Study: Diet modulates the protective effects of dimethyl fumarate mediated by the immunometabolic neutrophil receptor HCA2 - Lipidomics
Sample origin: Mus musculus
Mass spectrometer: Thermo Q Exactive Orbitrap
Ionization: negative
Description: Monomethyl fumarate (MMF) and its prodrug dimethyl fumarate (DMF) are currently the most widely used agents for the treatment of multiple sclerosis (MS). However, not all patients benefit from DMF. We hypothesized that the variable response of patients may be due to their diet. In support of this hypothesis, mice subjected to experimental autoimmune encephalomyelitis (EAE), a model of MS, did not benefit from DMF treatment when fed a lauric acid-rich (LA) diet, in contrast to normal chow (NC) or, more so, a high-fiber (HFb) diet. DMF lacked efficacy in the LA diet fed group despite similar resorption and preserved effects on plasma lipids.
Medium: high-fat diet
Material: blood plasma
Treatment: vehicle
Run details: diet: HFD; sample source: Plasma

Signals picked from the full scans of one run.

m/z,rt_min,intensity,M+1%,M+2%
803.281,3.75,1.9e5,-,-
520.340,3.75,1.8e5,-,-
507.316,3.75,1.7e5,-,-
557.107,3.80,5.3e5,-,-
485.068,3.80,5.3e5,-,-
271.227,3.80,2.0e5,-,-
313.238,3.80,1.3e5,-,-
694.429,3.84,2.3e5,-,-
489.306,3.84,1.5e5,-,-
339.199,3.84,1.4e5,-,-
393.301,3.88,3.2e5,-,-
361.163,3.88,2.8e5,-,-
373.311,3.88,1.8e5,-,-
589.446,3.88,1.6e5,-,-
297.243,3.88,1.4e5,-,-
533.384,3.88,9.6e4,-,-
2274.406,3.96,7.2e5,154,98
1887.031,3.96,4.4e5,-,-
1105.740,4.00,6.7e5,-,-
1081.698,4.00,6.2e5,-,-
2343.402,4.04,5.5e5,-,-
867.358,4.04,3.8e5,-,-
650.364,4.04,3.3e5,-,-
1296.687,4.09,7.6e5,-,-
1819.046,4.09,6.4e5,115,-
585.351,4.09,4.2e5,-,-
1363.672,4.14,5.5e5,-,-
537.415,4.14,5.1e5,-,-
548.296,4.14,4.8e5,-,-
445.332,4.14,2.5e5,-,-
379.157,4.18,7.9e5,-,-
840.311,4.18,6.0e5,-,-
293.175,4.18,6.0e5,-,-
908.298,4.18,4.5e5,31,-
315.041,4.18,4.2e5,-,-
280.236,4.18,3.1e5,-,-
1074.545,4.18,2.7e5,-,-
517.389,4.18,2.6e5,-,-
1006.557,4.18,2.1e5,-,-
341.999,4.18,2.1e5,-,-
409.310,4.18,1.6e5,-,-
473.281,4.18,1.5e5,-,-
564.330,4.18,1.2e5,-,-
684.271,4.18,1.1e5,-,-
465.357,4.18,8.6e4,-,-
825.107,4.21,4.8e5,59,32
976.286,4.21,2.0e5,-,-
443.314,4.21,1.2e5,-,-
797.112,4.21,1.1e5,-,-
762.295,4.21,8.0e4,-,-
990.302,4.21,6.3e4,-,-
1058.291,4.21,5.6e4,-,-
398.233,4.24,2.5e5,-,-
1044.273,4.24,9.5e4,40,-
541.334,4.24,6.0e4,-,-
816.350,4.24,5.4e4,-,-
1112.260,4.24,4.8e4,-,-
655.159,4.27,2.0e5,50,-
405.189,4.27,5.0e4,-,-
645.130,4.27,3.5e4,-,-
396.217,4.29,5.7e5,-,-
605.238,4.29,3.6e5,40,10
627.220,4.29,1.9e5,43,-
649.202,4.29,1.5e5,-,-
467.314,4.29,1.2e5,35,-
492.346,4.29,1.0e5,23,-
1128.600,4.29,6.0e4,-,-
671.184,4.29,4.2e4,-,-
403.263,4.29,3.4e4,-,-
329.248,4.32,7.4e5,23,-
589.447,4.32,7.3e5,40,-
859.537,4.32,2.1e5,65,19
611.430,4.32,1.9e5,40,-
397.236,4.32,1.4e5,-,-
552.367,4.32,7.1e4,32,-
459.206,4.32,5.7e4,-,-
873.517,4.32,5.2e4,-,-
455.314,4.32,4.7e4,-,-
679.417,4.32,4.7e4,-,-
414.226,4.32,4.6e4,-,-
465.223,4.32,3.5e4,-,-
429.173,4.32,3.4e4,-,-
522.322,4.35,1.5e5,25,-
815.392,4.35,3.1e4,-,-
481.299,4.38,5.2e5,28,6
583.381,4.38,3.9e5,19,-
491.323,4.38,2.0e5,31,-
507.348,4.38,1.2e5,-,-
433.332,4.38,8.3e4,46,-
560.401,4.38,5.6e4,-,-
389.343,4.38,4.6e4,-,-
622.371,4.38,4.3e4,52,-
325.275,4.38,3.8e4,27,-
464.314,4.42,7.8e5,26,-
494.362,4.42,6.3e5,29,4
467.374,4.42,5.6e5,33,4
554.383,4.42,5.3e5,30,-
463.289,4.42,2.8e5,24,-
981.130,4.42,2.2e5,45,39
489.356,4.42,2.1e5,30,-
